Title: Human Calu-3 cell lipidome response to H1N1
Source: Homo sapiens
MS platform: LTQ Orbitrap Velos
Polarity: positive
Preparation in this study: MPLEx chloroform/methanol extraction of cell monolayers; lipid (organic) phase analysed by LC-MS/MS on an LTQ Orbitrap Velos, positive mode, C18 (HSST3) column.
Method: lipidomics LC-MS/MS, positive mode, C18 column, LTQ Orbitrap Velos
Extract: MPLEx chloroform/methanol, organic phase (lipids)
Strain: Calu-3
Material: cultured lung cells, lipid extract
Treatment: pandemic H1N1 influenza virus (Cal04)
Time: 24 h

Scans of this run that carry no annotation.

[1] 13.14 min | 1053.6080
102.047   25; 141.146   28; 197.778   26; 297.293   30; 363.060   30; 375.153   45; 433.442   26; 521.863   32; 556.489   35; 585.196   48; 892.533   30; 954.770   25; 958.761   30; 997.412   100

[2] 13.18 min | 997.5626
123.900   3; 128.969   3; 289.119   3; 319.090   6; 375.155   4; 415.179   3; 416.190   3; 432.223   4; 445.810   3; 509.272   54; 510.274   100; 511.278   52; 531.259   5; 694.922   3

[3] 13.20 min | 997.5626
509.260   66; 510.308   100; 511.304   61; 940.460   2; 941.601   3

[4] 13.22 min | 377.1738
119.084   4; 263.043   8; 264.047   28; 265.049   38; 319.103   4; 320.108   36; 321.111   100; 377.173   65

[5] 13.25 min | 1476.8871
602.438   28; 875.498   63; 877.469   57; 878.172   100; 967.711   15; 990.542   33; 1128.702   54; 1233.162   27; 1261.877   56; 1357.473   52; 1385.965   20; 1390.818   26; 1440.589   13; 1447.611   49

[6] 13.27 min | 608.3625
149.099   15; 245.189   8; 266.281   7; 268.226   8; 438.436   11; 486.493   16; 545.321   9; 550.377   40; 551.423   19; 552.477   100; 553.364   35; 562.328   11; 590.490   53; 591.416   48

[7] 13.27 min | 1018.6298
201.108   2; 413.953   4; 531.253   98; 532.257   100; 567.573   2

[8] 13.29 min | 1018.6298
383.691   2; 414.115   5; 531.293   97; 532.264   100; 684.350   3; 692.519   3; 719.019   2; 734.551   4; 737.031   4; 990.083   3; 1000.586   7; 1001.782   9

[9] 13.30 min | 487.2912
319.105   20; 375.167   100; 431.228   15

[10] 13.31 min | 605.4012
95.084   100; 97.100   62; 109.100   68; 111.115   41; 118.085   18; 121.099   48; 123.115   38; 135.115   38; 137.131   22; 149.131   24; 247.239   22; 265.249   69; 267.265   34; 563.217   28

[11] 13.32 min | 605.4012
149.163   13; 247.216   16; 265.235   85; 267.297   46; 271.225   13; 321.322   17; 503.670   14; 531.806   14; 545.465   17; 546.242   17; 549.268   100; 562.250   55; 587.554   22; 588.477   16

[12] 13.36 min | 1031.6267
375.157   10; 503.171   11; 507.150   12; 521.166   12; 529.174   8; 530.183   8; 531.257   25; 807.244   15; 863.302   55; 919.366   100; 920.367   41; 975.428   88; 976.425   43; 993.531   8

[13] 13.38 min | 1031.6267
529.234   13; 531.240   6; 689.676   5; 918.764   6; 919.480   9; 920.470   6; 933.552   5; 939.881   6; 970.629   7; 974.554   56; 975.586   100; 976.542   21; 1013.642   10; 1014.787   7

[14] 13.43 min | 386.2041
124.092   7; 171.018   9; 195.194   4; 228.207   5; 297.357   12; 313.131   96; 369.033   100; 377.763   18; 386.199   20

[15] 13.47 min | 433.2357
98.983   100; 147.115   2; 208.950   25; 210.947   34; 212.943   3; 244.993   5; 320.915   7; 321.023   2; 321.111   3; 322.911   6; 376.169   4; 377.085   4; 377.172   12

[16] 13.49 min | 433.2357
318.957   2; 320.941   12; 322.974   9; 376.203   31; 377.154   100

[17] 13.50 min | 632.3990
95.084   12; 98.898   6; 128.105   100; 133.886   7; 146.115   47; 146.910   8; 166.944   5; 359.267   6; 465.135   6; 508.257   6; 545.188   6; 547.229   19; 561.216   15; 572.178   9

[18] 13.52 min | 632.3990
146.129   21; 427.249   8; 450.459   5; 543.415   6; 547.481   12; 560.437   11; 572.401   22; 574.369   8; 588.269   9; 589.377   9; 597.186   6; 614.346   100; 615.462   15; 623.968   6

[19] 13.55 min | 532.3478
195.000   4; 319.107   2; 320.108   3; 375.167   48; 376.170   100; 431.227   27; 432.231   93; 488.293   37

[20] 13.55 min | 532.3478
431.249   8; 432.257   20; 487.383   20; 488.330   100; 488.978   3

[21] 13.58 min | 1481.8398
623.405   6; 625.521   5; 699.454   6; 772.248   8; 875.224   11; 994.300   11; 995.659   100; 996.392   12; 1019.803   6; 1120.624   11; 1395.559   14; 1426.174   10; 1437.829   16; 1443.793   8

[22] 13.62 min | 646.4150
160.166   47; 404.304   35; 413.269   42; 455.187   37; 466.370   71; 488.531   47; 548.137   44; 560.428   56; 572.128   43; 586.399   100; 590.272   89; 611.456   43; 628.263   88; 629.392   63

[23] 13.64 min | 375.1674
263.043   46; 319.105   100; 375.166   57

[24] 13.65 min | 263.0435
164.200   3; 171.176   31; 177.110   12; 205.146   11; 245.118   100; 246.163   9

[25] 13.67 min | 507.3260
100.893   5; 126.990   4; 195.001   20; 263.039   12; 319.099   6; 357.051   6; 375.154   7; 376.171   9; 377.172   62; 378.175   58; 388.675   5; 433.236   43; 434.237   100; 490.299   71

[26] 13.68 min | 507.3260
152.971   25; 225.051   32; 305.044   52; 371.269   66; 420.359   84; 461.161   42; 464.124   100; 465.068   52; 482.110   84

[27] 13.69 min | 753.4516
98.983   100; 133.084   2; 155.044   23; 211.106   27; 267.168   14

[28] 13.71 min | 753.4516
210.877   7; 267.135   82; 277.219   5; 509.445   6; 529.421   5; 613.559   5; 623.570   9; 655.538   5; 693.280   10; 697.203   10; 734.576   10; 735.597   100; 736.529   35; 753.457   37

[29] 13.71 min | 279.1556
95.085   3; 109.100   3; 123.115   3; 149.021   100; 261.216   2

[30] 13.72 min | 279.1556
149.049   30; 177.100   6; 191.208   4; 205.095   100; 235.226   5; 260.983   8
